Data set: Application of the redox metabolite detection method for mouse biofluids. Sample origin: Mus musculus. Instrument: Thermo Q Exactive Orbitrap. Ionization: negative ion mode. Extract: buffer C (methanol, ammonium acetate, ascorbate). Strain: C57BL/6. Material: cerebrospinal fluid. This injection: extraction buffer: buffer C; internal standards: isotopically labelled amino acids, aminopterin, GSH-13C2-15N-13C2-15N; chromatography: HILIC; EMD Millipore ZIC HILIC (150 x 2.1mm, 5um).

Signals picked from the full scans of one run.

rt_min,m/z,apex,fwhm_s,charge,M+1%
14.01,185.091,2.2e4,20,-,-
14.01,223.077,1.8e4,18,-,-
14.04,241.145,3.3e4,26,-,-
14.04,156.955,1.8e4,25,-,-
14.06,242.221,1.8e4,6,-,-
14.06,118.942,1.7e4,35,-,-
14.06,119.035,1.7e4,12,-,-
14.09,198.990,1.7e4,8,-,-
14.11,198.954,6.9e4,340,-,-
14.11,163.113,2.5e4,28,-,-
14.11,213.143,2.3e4,26,-,-
14.11,196.936,1.9e4,58,-,-
14.11,152.981,1.8e4,9,-,-
14.11,436.828,1.8e4,17,-,-
14.14,258.921,6.0e4,208,-,-
14.14,93.001,5.0e4,352,-,-
14.14,170.082,2.0e4,8,-,-
14.14,232.937,1.9e4,9,-,-
14.14,225.186,1.9e4,13,-,-
14.14,224.028,1.8e4,8,-,-
14.14,173.118,1.8e4,14,-,-
14.16,122.968,1.5e5,19,-,-
14.16,134.047,2.3e4,16,-,-
14.16,251.947,2.0e4,3,-,-
14.16,166.023,1.9e4,14,-,-
14.21,153.113,8.3e4,25,-,-
14.21,130.023,2.1e4,14,-,-
14.21,142.981,1.9e4,21,-,-
14.21,130.051,1.8e4,30,-,-
14.21,292.192,1.7e4,5,-,-
14.24,150.938,1.9e4,23,-,-
14.24,224.028,1.8e4,3,-,-
14.24,140.035,1.7e4,11,-,-
14.26,94.993,1.3e5,114,-,-
14.26,116.960,4.5e4,374,-,-
14.26,153.092,2.6e4,35,-,-
14.26,174.955,2.2e4,30,-,-
14.26,139.077,2.2e4,47,-,-
14.29,96.977,6.1e4,8,-,-
14.29,169.087,3.9e4,11,-,-
14.29,116.929,2.7e4,54,-,-
14.29,134.047,2.4e4,8,-,-
14.31,73.029,8.7e4,50,-,-
14.31,190.919,2.1e4,57,-,-
14.34,320.896,3.9e4,125,-,-
14.34,173.118,1.9e4,15,-,-
14.34,262.153,1.8e4,14,-,-
14.34,360.888,1.8e4,24,-,-
14.37,122.033,3.5e4,162,-,-
14.37,254.982,2.6e4,20,-,-
14.37,176.942,1.8e4,23,-,-
14.39,169.087,3.5e4,18,-,-
14.39,234.158,2.7e4,6,-,-
14.39,134.047,2.5e4,8,-,-
14.42,140.978,1.4e5,180,-,-
14.42,157.051,3.0e4,47,-,-
14.42,152.989,2.1e4,24,-,-
14.42,212.075,2.0e4,26,-,-
14.42,236.174,2.0e4,9,-,-
14.44,166.051,2.3e4,59,-,-
14.47,151.077,2.3e4,21,-,-
14.47,257.925,2.0e4,5,-,-
14.47,166.023,1.9e4,6,-,-
14.47,139.040,1.7e4,14,-,-
14.49,122.968,1.6e5,32,-,-
14.49,197.958,1.9e4,32,-,-
14.49,315.058,1.7e4,9,-,-
14.52,153.031,2.0e4,20,-,-
14.52,109.029,1.8e4,6,-,-
14.52,113.097,1.8e4,11,-,-
14.52,253.145,1.7e4,5,-,-
14.57,213.143,2.0e4,17,-,-
14.57,344.853,1.7e4,14,-,-
14.59,134.047,2.5e4,9,-,-
14.59,94.030,1.9e4,24,-,-
14.59,174.955,1.8e4,6,-,-
14.59,166.066,1.8e4,21,-,-
14.62,158.976,1.8e4,17,-,-
14.62,372.067,1.7e4,20,-,-
14.64,141.056,2.1e4,54,-,-
14.64,116.072,1.7e4,23,-,-
14.67,96.977,6.7e4,5,-,-
14.67,221.182,2.5e4,4,-,-
14.67,173.118,1.9e4,11,-,-
14.67,316.894,1.9e4,9,-,-
14.67,251.165,1.7e4,8,-,-
14.69,148.962,3.2e4,97,-,-
14.69,209.030,3.1e4,24,-,-
14.69,245.087,2.6e4,24,-,-
14.69,166.066,2.3e4,6,-,-
14.69,172.917,1.9e4,45,-,-
14.69,166.015,1.8e4,17,-,-
14.72,93.019,5.0e4,23,-,-
14.72,127.076,4.3e4,622,-,-
14.72,235.121,3.7e4,12,-,-
14.72,311.059,2.4e4,11,-,-
14.72,235.079,2.2e4,15,-,-
14.72,169.098,2.1e4,8,-,-
14.72,177.029,1.8e4,11,-,-
14.74,195.086,5.1e4,24,-,-
14.74,131.083,4.8e4,20,-,-
14.74,194.940,2.8e4,98,-,-
14.74,153.031,1.9e4,21,-,-
14.74,187.071,1.8e4,17,-,-
14.77,288.887,2.4e4,8,-,-
14.77,260.929,2.1e4,12,-,-
14.77,416.842,2.0e4,15,-,-
14.77,234.945,1.8e4,15,-,-
14.79,169.087,3.9e4,21,-,-
14.79,182.109,2.2e4,18,-,-
14.79,188.955,2.2e4,42,-,-
14.79,277.145,2.2e4,6,-,-
14.82,122.968,1.4e5,5,-,-
14.82,205.095,7.0e4,23,-,-
14.82,138.094,4.6e4,21,-,-
14.82,167.038,2.8e4,133,-,-
14.82,178.060,1.8e4,20,-,-
14.84,201.113,2.0e4,42,-,-
14.84,168.949,1.9e4,15,-,-
14.87,158.976,2.1e4,27,-,-
14.89,138.942,3.3e4,32,-,-
14.89,123.045,1.9e4,23,-,-
14.89,201.077,1.9e4,12,-,-
14.89,212.075,1.8e4,6,-,-
14.89,139.077,1.8e4,14,-,-
14.92,212.002,2.7e4,71,-,-
14.92,134.047,2.6e4,14,-,-
14.92,111.028,1.8e4,32,-,-
14.94,96.978,7.3e4,12,-,-
14.94,298.914,5.1e4,21,-,-
14.97,174.954,2.1e4,44,-,-
14.99,235.905,2.0e4,6,-,-
14.99,135.945,1.8e4,15,-,-
15.02,152.989,2.7e4,12,-,-
15.02,94.038,2.0e4,6,-,-
15.02,312.172,2.0e4,9,-,-
15.02,163.025,1.9e4,24,-,-
15.02,142.981,1.8e4,12,-,-
15.04,133.066,2.6e4,230,-,-
15.04,123.009,2.1e4,38,-,-
15.04,152.044,2.0e4,23,-,-
15.04,130.096,1.7e4,35,-,-
15.04,288.895,1.7e4,14,-,-
15.07,212.075,2.1e4,26,-,-
15.09,122.968,1.5e5,119,-,-
15.09,280.904,3.9e4,29,-,-
15.09,256.890,3.7e4,81,-,-
15.09,277.145,2.2e4,6,-,-
15.09,213.143,2.1e4,30,-,-
15.09,346.877,1.9e4,5,-,-
15.12,166.023,2.4e4,59,-,-
15.12,224.028,1.8e4,5,-,-
15.12,97.030,1.8e4,38,-,-
15.14,169.087,3.7e4,14,-,-
15.14,167.108,2.0e4,12,-,-
15.14,213.150,1.9e4,71,-,-
15.14,173.118,1.9e4,47,-,-
15.17,134.047,2.5e4,21,-,-
15.17,151.076,2.4e4,32,-,-
15.17,168.961,1.8e4,17,-,-
15.19,96.960,2.3e4,29,-,-
15.19,108.046,2.1e4,144,-,-
15.19,234.945,1.8e4,9,-,-
15.19,183.139,1.8e4,15,-,-
15.22,262.908,1.1e5,280,-,-
15.22,86.025,2.5e4,170,-,-
15.22,141.056,2.4e4,14,-,-
15.22,153.031,2.3e4,15,-,-
15.22,196.936,2.0e4,63,-,-
15.22,312.902,1.9e4,32,-,-
15.22,197.958,1.8e4,29,-,-
15.25,265.164,2.2e4,9,-,-
15.25,179.989,1.9e4,30,-,-
15.27,185.118,3.5e4,35,-,-
15.27,179.056,2.9e4,15,-,-
15.27,362.855,2.5e4,3,-,-
15.27,140.035,1.8e4,6,-,-
15.30,169.087,4.2e4,35,-,-
15.30,165.997,2.4e4,26,-,-
15.30,166.066,2.3e4,30,-,-
15.30,152.989,2.3e4,14,-,-
15.30,163.077,1.9e4,15,-,-
15.30,236.174,1.7e4,35,-,-
15.32,96.977,6.6e4,8,-,-
15.32,158.976,1.9e4,21,-,-
15.32,252.944,1.7e4,29,-,-
15.35,74.994,6.2e4,262,-,-
15.35,306.897,3.0e4,21,-,-
15.35,221.118,2.1e4,9,-,-
15.35,434.844,2.0e4,6,-,-
15.35,134.047,1.9e4,6,-,-
15.35,166.015,1.8e4,12,-,-
15.37,72.993,2.2e4,11,-,-
15.37,123.045,2.1e4,17,-,-
15.37,188.955,2.0e4,23,-,-
15.37,197.155,1.9e4,30,-,-
15.40,148.033,1.8e4,12,-,-
15.40,188.020,1.7e4,17,-,-
15.42,105.056,2.1e4,54,-,-
15.42,315.886,1.7e4,5,-,-
15.45,234.945,2.6e4,12,-,-
15.45,94.030,1.7e4,35,-,-
15.47,334.896,5.7e4,44,-,-
15.47,262.153,2.2e4,7,-,-
15.50,134.047,2.1e4,15,-,-
15.50,172.917,2.0e4,20,-,-
15.50,410.836,1.9e4,11,-,-
15.50,224.028,1.7e4,11,-,-
15.52,190.919,2.1e4,20,-,-
15.52,350.870,2.0e4,7,-,-
15.57,311.169,1.7e5,3,1,12
15.57,339.200,1.3e5,3,1,24
15.57,265.148,1.1e5,3,-,-
15.57,332.063,8.0e4,3,-,-
15.57,297.153,4.4e4,4,-,-
15.57,394.851,3.5e4,10,-,-
15.57,163.025,2.3e4,29,-,-
15.57,352.895,2.3e4,3,-,-
15.60,159.103,2.5e4,202,-,-
15.60,151.051,2.0e4,56,-,-
15.62,105.019,1.4e5,33,-,-
15.62,221.182,3.4e4,8,-,-
15.62,88.988,3.4e4,12,-,-
15.62,157.014,3.3e4,9,-,-
15.62,148.033,2.5e4,9,-,-
15.62,174.041,2.0e4,6,-,-
15.62,130.023,2.0e4,17,-,-
15.62,98.967,1.9e4,21,-,-
15.62,153.031,1.9e4,11,-,-
15.65,149.061,2.3e4,12,-,-
15.67,80.965,1.5e5,26,-,-
15.70,134.047,2.6e4,6,-,-
15.70,163.113,2.1e4,48,-,-
15.70,362.855,1.8e4,5,-,-
15.72,167.038,2.8e4,51,-,-
15.72,227.129,2.3e4,6,-,-
15.75,113.036,2.3e4,42,-,-
15.75,145.087,2.2e4,71,-,-
15.75,96.009,2.2e4,33,-,-
15.75,112.999,2.0e4,14,-,-
15.75,111.028,1.8e4,11,-,-
15.75,94.038,1.7e4,32,-,-
15.77,204.913,9.5e4,299,-,-
15.77,96.977,6.1e4,8,-,-
15.77,111.020,2.9e4,199,-,-
15.77,197.155,2.0e4,20,-,-
15.77,133.014,1.9e4,8,-,-
15.77,239.140,1.9e4,8,-,-
15.77,221.118,1.7e4,30,-,-
15.80,180.958,8.8e4,422,-,-
15.80,168.961,2.3e4,44,-,-
15.80,152.989,2.0e4,21,-,-
15.80,188.954,1.9e4,59,-,-
15.80,188.020,1.9e4,14,-,-
15.82,179.989,1.8e4,9,-,-
15.85,93.019,4.0e4,72,-,-
15.85,201.113,2.0e4,57,-,-
15.87,174.954,1.9e4,18,-,-
15.87,416.842,1.8e4,30,-,-
15.87,212.075,1.7e4,9,-,-
15.87,299.888,1.7e4,4,-,-
15.90,165.997,2.4e4,41,-,-
15.90,207.139,2.3e4,39,-,-
15.90,167.108,1.9e4,9,-,-
15.90,130.023,1.8e4,11,-,-
15.92,392.864,3.4e4,6,-,-
15.92,296.883,2.0e4,23,-,-
15.92,90.028,1.8e4,14,-,-
15.92,240.059,1.7e4,5,-,-
15.95,166.066,2.1e4,18,-,-
15.95,116.072,1.9e4,6,-,-
15.95,172.917,1.8e4,32,-,-
15.95,225.150,1.8e4,5,-,-
15.97,262.153,2.2e4,5,-,-
16.00,155.071,3.1e4,170,-,-
16.02,169.087,4.1e4,42,-,-
16.02,130.096,2.1e4,6,-,-
16.02,190.919,1.8e4,36,-,-
16.05,105.019,1.4e5,21,-,-
16.05,177.029,5.8e4,6,-,-
16.05,88.988,4.5e4,6,-,-
16.05,138.942,2.8e4,62,-,-
16.05,196.936,2.2e4,89,-,-
16.05,123.009,2.0e4,51,-,-
16.05,151.051,1.9e4,18,-,-
16.05,94.030,1.8e4,14,-,-
16.07,221.182,3.0e4,8,-,-
16.07,169.098,1.9e4,24,-,-
16.07,346.877,1.8e4,5,-,-
16.10,314.886,1.2e5,196,-,-
16.10,246.930,6.7e4,301,-,-
16.10,96.977,5.3e4,6,-,-
16.10,173.958,2.9e4,69,-,-
16.10,134.047,2.7e4,18,-,-
16.10,153.092,2.7e4,83,-,-
16.10,125.097,2.3e4,53,-,-
16.10,150.938,2.0e4,65,-,-
16.10,436.827,1.9e4,5,-,-
16.10,82.030,1.7e4,9,-,-
16.10,198.990,1.7e4,9,-,-
16.13,310.878,4.0e4,74,-,-
16.13,213.150,2.1e4,32,-,-
16.13,234.933,1.9e4,5,-,-
16.15,238.889,2.9e4,59,-,-
16.15,306.897,2.5e4,5,-,-
16.15,166.023,2.1e4,12,-,-
16.15,197.155,1.8e4,20,-,-
16.15,119.035,1.7e4,23,-,-
16.18,74.025,1.9e4,14,-,-
16.20,134.047,2.6e4,11,-,-
16.20,280.207,2.2e4,3,-,-
16.20,139.077,2.1e4,77,-,-
16.20,242.221,1.9e4,5,-,-
16.20,315.886,1.9e4,24,-,-
16.20,407.902,1.9e4,11,-,-
16.23,111.028,1.9e4,14,-,-
16.23,142.981,1.8e4,12,-,-
16.23,90.028,1.8e4,33,-,-
16.25,319.048,7.4e4,3,-,-
16.25,163.025,4.2e4,5,-,-
16.25,394.965,3.6e4,2,-,-
16.25,278.998,2.9e4,3,-,-
16.25,123.045,2.5e4,33,-,-
16.25,72.993,2.4e4,8,-,-
16.25,112.999,2.2e4,29,-,-
16.25,112.004,1.7e4,21,-,-
16.28,183.139,1.8e4,9,-,-
16.30,149.061,2.4e4,56,-,-
16.30,97.030,1.7e4,12,-,-
16.33,105.019,1.4e5,103,-,-
16.33,185.118,3.7e4,75,-,-
16.33,224.083,3.4e4,5,-,-
16.33,130.051,2.2e4,65,-,-
16.33,197.958,1.9e4,11,-,-
16.33,166.023,1.8e4,15,-,-
16.33,172.917,1.7e4,8,-,-
16.35,212.002,2.5e4,80,-,-
16.35,173.046,2.2e4,9,-,-
16.38,93.019,4.2e4,14,-,-
16.38,133.066,3.2e4,27,-,-
16.38,163.077,2.6e4,35,-,-
16.38,166.044,2.2e4,60,-,-
16.38,197.155,2.1e4,8,-,-
16.38,125.097,2.0e4,21,-,-
16.38,130.023,1.7e4,12,-,-
16.40,351.057,4.1e4,3,-,-
16.40,332.062,3.8e4,3,-,-
16.40,112.988,5.2e4,6,-,-
16.40,220.147,3.9e4,6,-,-
16.40,221.182,3.4e4,17,-,-
16.40,173.009,2.6e4,24,-,-
16.40,394.965,1.8e4,3,-,-
16.40,174.041,1.8e4,6,-,-
16.40,212.075,1.7e4,27,-,-
16.43,134.047,2.3e4,8,-,-
16.43,144.030,2.1e4,44,-,-
16.43,145.087,1.9e4,39,-,-
16.45,223.134,2.5e4,6,-,-
16.45,201.077,1.9e4,8,-,-
16.45,108.022,1.8e4,17,-,-
16.48,108.045,2.3e4,11,-,-
16.48,94.030,1.9e4,27,-,-
16.48,174.954,1.8e4,12,-,-
16.48,119.035,1.8e4,6,-,-
16.48,294.135,1.7e4,18,-,-
16.48,130.087,1.7e4,21,-,-
16.50,127.015,1.8e4,24,-,-
16.53,96.977,7.0e4,8,-,-
16.53,169.087,4.0e4,6,-,-
16.53,328.888,2.0e4,6,-,-
16.53,111.028,1.8e4,23,-,-
16.55,99.009,1.4e5,158,-,-
16.55,168.013,5.1e4,118,-,-
16.55,142.981,2.3e4,8,-,-
16.55,135.945,2.0e4,20,-,-
16.58,140.966,6.2e4,385,-,-
16.58,213.143,2.5e4,48,-,-
16.60,129.092,1.6e5,44,-,-
16.60,135.045,5.5e4,570,-,-
16.60,149.010,3.9e4,288,-,-
16.60,167.108,2.0e4,6,-,-
16.60,240.059,1.7e4,12,-,-
16.63,332.063,6.8e4,3,-,-
16.63,351.057,6.4e4,3,-,-
16.63,134.047,2.8e4,17,-,-
16.63,157.014,2.7e4,6,-,-
16.63,350.870,2.2e4,9,-,-
16.63,173.118,2.2e4,15,-,-
16.63,136.033,1.8e4,20,-,-
16.63,152.044,1.8e4,17,-,-
16.63,278.999,1.7e4,5,-,-
16.63,198.990,1.7e4,6,-,-
16.65,233.191,2.1e4,34,-,-
16.65,152.989,2.0e4,54,-,-
16.65,169.098,1.7e4,20,-,-
16.68,220.936,3.9e4,13,-,-
16.68,158.976,2.1e4,48,-,-
16.70,96.977,5.5e4,6,-,-
16.70,388.854,2.1e4,30,-,-
16.70,142.981,2.0e4,8,-,-
